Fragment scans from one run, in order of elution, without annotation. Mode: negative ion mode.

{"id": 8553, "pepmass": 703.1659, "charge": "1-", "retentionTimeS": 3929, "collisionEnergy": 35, "peak_list": [[451.2373, 27], [452.2409, 35], [615.0694, 10], [616.1473, 24], [617.1732, 23], [618.1972, 41], [657.5971, 17], [659.1519, 364], [660.0930, 999]]}

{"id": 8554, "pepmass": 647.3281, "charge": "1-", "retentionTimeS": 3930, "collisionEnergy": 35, "peak_list": [[217.2070, 13], [234.9719, 70], [236.1356, 30], [249.2882, 43], [250.2859, 27], [253.0891, 76], [254.0591, 47], [287.0409, 42], [305.2286, 25], [306.0820, 31], [323.0729, 34], [397.1236, 999], [398.2419, 968], [415.1862, 549], [416.2776, 573], [434.3847, 12], [530.2382, 10], [588.4127, 15], [606.3658, 40], [626.0743, 28], [629.6147, 13]]}

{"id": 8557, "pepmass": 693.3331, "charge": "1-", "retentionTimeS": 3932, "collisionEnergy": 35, "peak_list": [[269.2437, 78], [279.3259, 97], [282.1674, 43], [399.2342, 68], [415.1552, 51], [447.4427, 36], [457.2482, 55], [502.9620, 71], [519.3546, 45], [545.2825, 31], [563.2504, 39], [573.5176, 28], [591.2633, 65], [593.4001, 42], [595.5840, 25], [599.4669, 46], [609.1599, 27], [630.9725, 999], [634.6961, 69], [635.4935, 87], [648.1459, 227], [649.1613, 859], [650.5327, 97], [651.3105, 202], [653.5150, 39], [674.7018, 93], [677.2279, 103], [678.0014, 41]]}

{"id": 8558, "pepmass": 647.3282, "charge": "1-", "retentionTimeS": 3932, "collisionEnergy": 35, "peak_list": [[235.1225, 77], [236.1324, 41], [249.1231, 56], [250.2595, 51], [253.1094, 77], [254.1907, 42], [287.2382, 29], [305.2827, 39], [306.3624, 36], [323.2055, 16], [379.3036, 14], [380.2163, 10], [397.1549, 999], [398.1777, 855], [415.1636, 484], [416.1735, 461], [588.2488, 17], [604.0922, 15], [606.2261, 12], [612.1126, 12], [612.8118, 11], [630.2349, 19]]}

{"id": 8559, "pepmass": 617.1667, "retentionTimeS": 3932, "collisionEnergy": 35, "peak_list": [[217.0805, 13], [229.2116, 14], [275.1018, 19], [288.9230, 20], [306.9855, 24], [409.1193, 999], [427.3689, 26], [442.0594, 11], [453.2833, 170], [471.1260, 93], [509.7162, 13], [511.2402, 13], [556.3015, 15], [560.8989, 11], [570.8746, 53], [573.1861, 733], [581.2308, 10], [598.4089, 24], [599.4311, 83]]}

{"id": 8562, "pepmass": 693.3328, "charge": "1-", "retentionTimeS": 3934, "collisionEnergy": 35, "peak_list": [[269.1835, 39], [279.0991, 94], [364.2799, 77], [365.3754, 92], [368.8519, 46], [412.7960, 113], [415.2794, 92], [417.2811, 69], [461.2512, 37], [473.3580, 37], [505.2973, 164], [541.7934, 116], [598.8803, 129], [619.4598, 58], [621.1570, 58], [630.9998, 999], [633.5473, 70], [635.4252, 61], [641.3322, 39], [647.3618, 70], [649.2081, 782], [651.3476, 421], [653.4125, 77], [657.6210, 41], [658.9532, 74], [663.1797, 215], [675.1967, 117], [677.4172, 286]]}

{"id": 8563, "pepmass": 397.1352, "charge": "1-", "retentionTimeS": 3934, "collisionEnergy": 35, "peak_list": [[124.9376, 160], [130.9328, 85], [143.0160, 89], [145.0247, 40], [151.1102, 54], [161.0044, 480], [167.0280, 53], [193.1983, 40], [227.1494, 36], [235.1354, 999], [253.1966, 101], [269.0157, 28], [276.9684, 188], [279.1752, 27], [287.0008, 153], [298.6940, 45], [305.1837, 74], [323.0757, 251], [331.0415, 64], [335.1678, 52], [337.1569, 28], [345.1696, 35], [349.3498, 30], [351.0466, 45], [353.0817, 178], [361.0868, 62], [370.2774, 32], [379.2674, 420]]}

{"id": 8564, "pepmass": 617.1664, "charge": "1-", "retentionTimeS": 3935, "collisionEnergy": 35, "peak_list": [[217.1471, 11], [289.1218, 51], [293.3480, 11], [409.1702, 999], [427.2248, 30], [453.1022, 216], [471.1733, 96], [484.9488, 17], [559.5111, 11], [570.8949, 26], [573.2957, 802], [585.3249, 14], [586.2086, 30], [587.3129, 40], [599.2053, 28]]}

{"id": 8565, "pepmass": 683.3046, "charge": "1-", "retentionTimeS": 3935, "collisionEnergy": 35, "peak_list": [[227.1118, 23], [235.2530, 44], [253.1555, 52], [255.3011, 42], [277.1688, 89], [285.3047, 29], [286.9675, 22], [305.3710, 21], [341.1533, 26], [353.2754, 61], [397.1910, 999], [415.1914, 376], [427.2183, 26], [429.2622, 46], [431.4078, 48], [432.3472, 82], [487.2655, 26], [511.5298, 21], [537.3638, 24], [622.2850, 20], [623.3751, 36], [636.3263, 40], [637.3035, 86], [639.3833, 155], [647.1250, 350], [665.4288, 59], [667.4539, 60], [681.4904, 35]]}

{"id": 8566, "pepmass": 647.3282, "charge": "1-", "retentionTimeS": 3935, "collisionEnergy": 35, "peak_list": [[235.1984, 34], [236.1860, 10], [237.2660, 23], [249.1067, 27], [250.2846, 14], [251.1857, 11], [253.2787, 13], [254.1760, 22], [255.2232, 12], [277.8138, 10], [287.1457, 12], [305.2039, 28], [397.1581, 281], [398.1558, 310], [399.0731, 390], [415.4033, 137], [416.3914, 182], [417.2896, 145], [434.0778, 12], [471.3707, 12], [588.1917, 17], [589.3174, 20], [603.3890, 11], [605.1656, 999], [606.1628, 12], [620.3745, 19], [631.2487, 21], [632.3912, 15]]}

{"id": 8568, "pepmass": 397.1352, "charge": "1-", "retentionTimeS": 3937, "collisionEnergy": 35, "peak_list": [[112.9428, 78], [119.0792, 98], [125.0761, 188], [131.0831, 28], [138.9814, 26], [142.9465, 85], [149.0091, 90], [156.9810, 27], [159.0481, 27], [160.9722, 504], [179.0949, 77], [199.0181, 66], [213.1799, 27], [221.1200, 52], [230.0720, 24], [235.0171, 999], [244.9305, 72], [253.1469, 124], [263.2375, 96], [277.1586, 262], [287.2209, 30], [305.1618, 186], [309.1726, 29], [323.1011, 247], [350.9777, 50], [352.9072, 96], [361.1814, 137], [379.1563, 491]]}

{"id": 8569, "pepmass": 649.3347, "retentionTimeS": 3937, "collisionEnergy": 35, "peak_list": [[235.1146, 15], [237.0733, 24], [249.0938, 12], [253.1695, 55], [255.1302, 12], [265.1944, 13], [305.1083, 18], [315.0580, 10], [397.1472, 270], [398.2206, 403], [399.2040, 281], [413.2589, 14], [415.2314, 125], [416.1734, 157], [417.2596, 193], [469.1053, 17], [563.0477, 18], [581.1812, 21], [595.4247, 10], [603.2782, 16], [605.1580, 999], [617.3903, 12], [626.7612, 26], [631.3608, 40]]}

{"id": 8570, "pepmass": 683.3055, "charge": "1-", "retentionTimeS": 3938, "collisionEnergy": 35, "peak_list": [[232.9250, 24], [235.1458, 58], [249.3132, 20], [253.1840, 20], [287.3050, 34], [311.1030, 41], [341.1972, 104], [397.2503, 999], [415.2188, 492], [423.4040, 58], [431.4008, 69], [476.5145, 24], [507.5306, 26], [519.3589, 24], [539.3461, 21], [614.7917, 39], [622.2227, 46], [623.5434, 54], [636.0302, 46], [637.5718, 50], [639.3139, 78], [647.1365, 743], [647.7791, 24], [654.0674, 19], [660.6501, 26], [664.7264, 38], [665.3550, 119], [668.3941, 95]]}

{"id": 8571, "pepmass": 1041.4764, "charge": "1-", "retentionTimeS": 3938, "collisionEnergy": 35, "peak_list": [[492.1203, 10], [517.1187, 17], [768.3330, 999], [855.2238, 25], [868.7290, 17], [911.7446, 39], [912.4270, 399], [931.3062, 11], [935.4121, 19], [948.4371, 40], [961.3091, 14], [966.2605, 10], [979.5969, 47], [987.3621, 10], [997.3925, 70], [1005.4525, 18], [1022.7224, 116], [1023.4698, 618]]}

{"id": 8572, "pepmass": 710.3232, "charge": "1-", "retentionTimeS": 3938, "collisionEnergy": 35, "peak_list": [[279.3046, 999], [280.1455, 218], [291.3427, 245], [417.2189, 128], [430.2742, 76], [447.2726, 98], [489.4128, 91], [498.4435, 126], [500.4843, 68], [527.4409, 262], [555.0786, 277], [570.3536, 105], [584.1773, 165], [614.3511, 202], [647.1840, 134], [647.8186, 113], [649.3484, 596], [650.2396, 473], [664.3959, 859], [665.9009, 530], [667.2479, 476], [668.5192, 76], [678.9837, 135], [679.5894, 290], [688.1395, 267], [691.6494, 276], [692.3696, 209]]}

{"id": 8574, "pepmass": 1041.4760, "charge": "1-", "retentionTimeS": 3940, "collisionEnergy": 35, "peak_list": [[536.3669, 13], [564.1603, 16], [724.1630, 11], [750.4362, 11], [768.3433, 999], [855.5002, 21], [868.4817, 25], [912.3243, 419], [948.2338, 69], [961.4678, 11], [979.1176, 15], [979.9166, 13], [997.4109, 60], [1005.6183, 69], [1022.7881, 67], [1023.4230, 643]]}

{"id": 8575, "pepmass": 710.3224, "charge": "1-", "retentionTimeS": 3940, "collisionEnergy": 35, "peak_list": [[266.1351, 322], [268.9228, 197], [276.2002, 113], [278.2199, 304], [279.2903, 736], [281.3051, 336], [379.3698, 225], [413.1374, 208], [431.4236, 671], [487.1844, 197], [519.4454, 128], [563.2057, 402], [588.2508, 482], [622.5991, 211], [624.4080, 169], [627.7270, 286], [634.8010, 447], [648.5378, 169], [650.2116, 183], [663.9365, 404], [666.4034, 546], [691.8578, 999], [693.8175, 726]]}

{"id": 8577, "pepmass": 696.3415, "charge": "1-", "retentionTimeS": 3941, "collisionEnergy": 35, "peak_list": [[270.0558, 78], [279.3286, 215], [322.7095, 100], [366.2154, 123], [375.3045, 88], [415.3798, 442], [433.3638, 101], [446.2036, 83], [456.2443, 89], [491.2632, 95], [519.3690, 249], [572.7819, 123], [603.5981, 95], [620.1435, 83], [624.3411, 131], [630.8721, 166], [632.0787, 186], [635.5108, 640], [636.4493, 217], [649.8901, 999], [650.5073, 257], [652.3774, 159], [653.3832, 321], [654.5439, 187], [656.0616, 154], [664.3831, 148], [677.3101, 177], [678.4338, 154]]}

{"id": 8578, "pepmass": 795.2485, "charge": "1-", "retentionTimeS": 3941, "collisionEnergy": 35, "peak_list": [[407.3024, 43], [445.1453, 44], [493.0404, 46], [521.5039, 74], [538.1964, 64], [587.0016, 67], [593.2768, 51], [618.0223, 46], [636.5204, 43], [664.4199, 95], [690.2278, 61], [699.4702, 121], [701.8864, 130], [708.5454, 54], [710.9591, 74], [719.0087, 106], [723.6606, 44], [730.9848, 999], [735.8835, 53], [748.4421, 101], [749.4058, 94], [751.1169, 602], [758.4263, 44], [763.6160, 91], [772.7463, 225], [775.2574, 86], [776.9387, 274], [777.7376, 212]]}

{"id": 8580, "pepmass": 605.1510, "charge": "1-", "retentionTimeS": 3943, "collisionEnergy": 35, "peak_list": [[269.0196, 999], [309.1827, 15], [311.0866, 37], [443.1268, 36], [455.1445, 30], [473.2270, 285], [545.2145, 367], [563.2040, 671], [586.3121, 13]]}

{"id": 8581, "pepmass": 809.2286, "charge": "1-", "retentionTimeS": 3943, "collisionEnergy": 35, "peak_list": [[326.0572, 154], [335.2342, 145], [382.0175, 162], [399.1001, 188], [416.9612, 177], [515.2908, 120], [537.5629, 145], [544.9528, 255], [552.3663, 137], [569.3442, 137], [575.4233, 296], [576.3042, 289], [579.5748, 188], [587.3149, 205], [646.3826, 279], [662.9579, 164], [673.0887, 230], [688.1008, 253], [696.0889, 221], [729.3602, 137], [744.9616, 548], [746.6363, 354], [765.2184, 999], [767.4995, 121], [769.8201, 323], [789.9485, 287], [791.2748, 687], [794.4390, 128]]}

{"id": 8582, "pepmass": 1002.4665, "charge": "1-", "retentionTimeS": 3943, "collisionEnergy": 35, "peak_list": [[306.1558, 173], [306.8990, 61], [308.1422, 999], [643.6198, 48], [671.4594, 60], [672.5942, 74], [803.2358, 186], [878.2876, 52], [902.7798, 35], [903.9669, 65], [940.5021, 419], [968.2949, 95], [973.3008, 245], [984.1979, 202], [984.9409, 99], [987.3115, 153]]}

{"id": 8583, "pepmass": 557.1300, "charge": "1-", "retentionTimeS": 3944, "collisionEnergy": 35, "peak_list": [[349.0635, 17], [471.1606, 42], [478.1969, 25], [494.4968, 13], [495.2192, 11], [510.7071, 16], [513.2358, 999], [538.9941, 20], [539.6794, 11]]}

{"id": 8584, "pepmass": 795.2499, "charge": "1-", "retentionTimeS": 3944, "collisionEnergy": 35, "peak_list": [[399.3713, 66], [558.0396, 45], [563.4692, 103], [567.3652, 60], [581.6326, 49], [631.0787, 63], [636.4079, 71], [647.1291, 92], [672.7066, 163], [675.6890, 93], [693.1224, 219], [703.4538, 178], [706.0768, 45], [719.7686, 56], [730.9833, 999], [734.3695, 126], [738.7239, 66], [748.7365, 117], [749.7458, 86], [751.1070, 909], [751.7731, 68], [757.2549, 75], [759.6019, 52], [763.2892, 71], [764.6841, 67], [777.3043, 64], [779.9256, 97], [793.5833, 196]]}

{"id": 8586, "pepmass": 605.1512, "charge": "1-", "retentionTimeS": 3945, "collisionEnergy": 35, "peak_list": [[269.0488, 999], [311.1859, 24], [443.1898, 55], [455.2347, 35], [473.1343, 267], [544.6816, 19], [545.2955, 286], [563.2549, 783], [586.9045, 13]]}

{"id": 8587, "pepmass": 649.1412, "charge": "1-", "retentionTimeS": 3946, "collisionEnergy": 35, "peak_list": [[234.9909, 72], [236.0341, 40], [244.9096, 16], [249.2224, 66], [250.3011, 25], [253.0319, 79], [254.0248, 30], [287.0770, 50], [288.1718, 17], [305.1370, 21], [307.2186, 17], [379.3467, 37], [380.3466, 16], [397.1912, 903], [398.1137, 878], [399.1772, 141], [415.1696, 354], [416.2444, 373], [417.3004, 65], [561.7668, 19], [563.3033, 18], [595.4592, 17], [602.2662, 31], [603.1181, 32], [605.2403, 999], [617.0473, 19], [630.4227, 41], [631.5093, 16]]}

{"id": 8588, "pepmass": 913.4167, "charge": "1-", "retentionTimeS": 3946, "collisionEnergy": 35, "peak_list": [[329.1599, 15], [460.2232, 77], [478.2925, 60], [479.0029, 11], [505.8072, 18], [565.3290, 38], [619.2930, 19], [637.2867, 24], [709.9089, 41], [782.3182, 156], [797.3347, 999], [798.4271, 11], [826.4982, 178], [852.3124, 13], [869.4590, 833], [895.4243, 11]]}

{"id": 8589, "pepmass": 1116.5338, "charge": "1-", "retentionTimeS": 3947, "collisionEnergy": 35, "peak_list": [[327.1989, 81], [397.1726, 58], [545.6587, 46], [705.9283, 22], [707.4352, 134], [708.5924, 19], [725.2853, 33], [733.2826, 23], [751.2587, 47], [838.3640, 75], [846.6931, 21], [856.4016, 31], [875.4906, 22], [902.2725, 21], [968.5542, 20], [985.4847, 119], [989.5593, 20], [995.4690, 23], [1010.4729, 56], [1011.5363, 535], [1027.4725, 29], [1028.8296, 218], [1029.5527, 865], [1055.4438, 151], [1072.4244, 303], [1097.6240, 121], [1098.4448, 999], [1099.4202, 31]]}

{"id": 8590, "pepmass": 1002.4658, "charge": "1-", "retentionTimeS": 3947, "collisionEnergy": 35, "peak_list": [[308.1387, 999], [403.1994, 51], [569.2522, 122], [660.1951, 78], [672.3472, 122], [730.1688, 150], [731.8875, 149], [762.3666, 77], [769.9799, 144], [841.0265, 73], [862.2231, 113], [920.1292, 51], [940.4092, 115], [956.3176, 91], [957.6423, 87], [958.7682, 135], [980.4608, 78], [984.0524, 262]]}

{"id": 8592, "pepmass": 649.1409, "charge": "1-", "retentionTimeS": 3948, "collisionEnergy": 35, "peak_list": [[249.1168, 13], [250.3076, 14], [254.1695, 47], [295.0189, 15], [306.1886, 18], [306.9682, 19], [319.3191, 24], [323.1882, 16], [369.0040, 16], [397.1070, 332], [398.1596, 386], [399.1918, 69], [415.2728, 181], [416.3055, 193], [417.1932, 28], [507.1911, 15], [510.0343, 13], [515.2192, 17], [545.4524, 15], [585.2471, 25], [588.4410, 21], [603.5115, 24], [605.2132, 999], [613.4500, 15], [618.4598, 13], [627.2075, 24], [630.1291, 17], [631.2863, 24]]}

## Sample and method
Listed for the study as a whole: Petroselinum crispum, blank sample
Instrument: LTQ-FT (Thermo Fisher Scientific)
Sample: organism: Petroselinum crispum; tissue: shoot; treatment: greenhouse grown, 34S labeled; cultivar: Paramount
Study: LC-MS analysis of parsley
